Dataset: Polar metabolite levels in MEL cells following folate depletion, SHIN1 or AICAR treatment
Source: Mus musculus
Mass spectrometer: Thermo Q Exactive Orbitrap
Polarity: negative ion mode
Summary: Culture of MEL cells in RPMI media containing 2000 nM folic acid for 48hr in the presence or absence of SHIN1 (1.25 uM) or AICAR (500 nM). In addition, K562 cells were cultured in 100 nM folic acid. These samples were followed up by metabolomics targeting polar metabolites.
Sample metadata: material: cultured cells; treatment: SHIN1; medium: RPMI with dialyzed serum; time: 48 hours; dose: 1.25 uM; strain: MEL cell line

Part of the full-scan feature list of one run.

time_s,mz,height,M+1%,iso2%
717,426.022,6.1e4,-,-
720,287.953,5.3e5,-,-
720,366.927,3.7e5,18,-
720,348.916,3.4e5,-,-
720,289.948,2.5e5,20,-
720,308.978,2.1e5,-,-
720,271.938,2.0e5,-,-
720,454.074,1.7e5,-,-
720,365.930,1.1e5,-,-
720,347.920,9.4e4,-,-
720,315.046,8.4e4,-,-
720,333.046,7.9e4,-,-
720,349.041,6.7e4,-,-
720,238.950,6.6e4,-,-
720,289.995,6.6e4,-,-
720,589.078,6.6e4,-,-
722,261.072,2.1e5,-,-
722,709.116,1.3e5,-,-
722,275.017,1.3e5,-,-
722,594.926,1.2e5,-,-
722,554.123,8.1e4,-,-
724,204.015,8.3e5,7,-
724,351.037,7.2e5,-,-
724,247.057,2.5e5,-,-
724,293.051,2.0e5,-,-
724,558.038,2.0e5,54,-
724,376.052,1.4e5,-,-
724,229.046,8.8e4,-,-
724,203.019,8.6e4,-,-
724,244.046,6.7e4,-,-
724,309.046,6.4e4,-,-
727,304.982,9.3e5,6,-
727,496.987,5.9e5,10,-
727,518.956,3.1e5,25,-
727,138.970,2.4e5,-,-
727,111.020,2.4e5,-,-
727,217.035,2.0e5,-,-
727,434.025,1.9e5,-,-
727,118.942,1.5e5,-,-
727,320.977,8.2e4,-,-
729,347.025,5.9e5,14,-
729,246.025,5.2e5,10,-
729,288.987,4.3e5,-,-
729,336.049,3.5e5,-,-
729,442.017,3.1e5,-,-
729,526.910,2.8e5,23,-
729,85.029,2.8e5,-,-
729,343.993,2.2e5,-,-
729,98.956,2.0e5,-,-
729,258.975,1.9e5,-,-
729,323.028,1.9e5,-,-
729,302.966,1.8e5,-,-
729,318.046,1.8e5,-,-
729,174.937,1.6e5,-,-
729,436.956,1.1e5,-,-
729,482.924,1.0e5,-,-
729,515.922,8.0e4,22,-
729,542.927,7.5e4,-,-
729,500.959,7.0e4,-,-
731,252.959,6.4e5,-,-
731,78.959,3.9e5,-,-
731,392.903,3.7e5,17,-
731,111.020,3.3e5,-,-
731,191.027,2.4e5,-,-
731,421.959,2.3e5,25,-
731,90.971,2.2e5,-,-
731,522.940,2.2e5,21,-
731,505.431,1.8e5,29,-
731,520.906,1.2e5,-,-
731,358.959,1.2e5,-,-
731,260.966,9.3e4,-,-
731,746.918,8.5e4,-,-
731,253.462,7.5e4,-,-
731,434.087,7.0e4,-,-
731,241.011,6.7e4,-,-
733,423.022,8.8e5,-,-
733,212.989,6.9e5,9,17
733,75.009,6.9e5,-,-
733,293.997,6.6e5,-,-
733,335.042,6.1e5,-,-
733,407.027,6.1e5,-,-
733,168.990,5.3e5,-,-
733,314.015,3.2e5,10,-
733,217.016,2.5e5,-,-
733,259.022,2.3e5,-,-
733,211.001,1.8e5,-,-
733,74.994,1.5e5,-,-
733,264.951,1.4e5,-,-
733,379.032,1.2e5,-,-
733,144.980,1.2e5,-,-
733,126.988,1.2e5,-,-
733,844.931,1.0e5,-,-
733,363.034,9.7e4,-,-
736,191.028,5.0e5,-,-
736,230.999,4.8e5,15,15
736,191.011,4.3e5,-,-
736,391.032,1.8e5,-,-
736,213.001,1.4e5,-,-
736,191.040,6.9e4,-,-
736,98.967,6.9e4,-,-
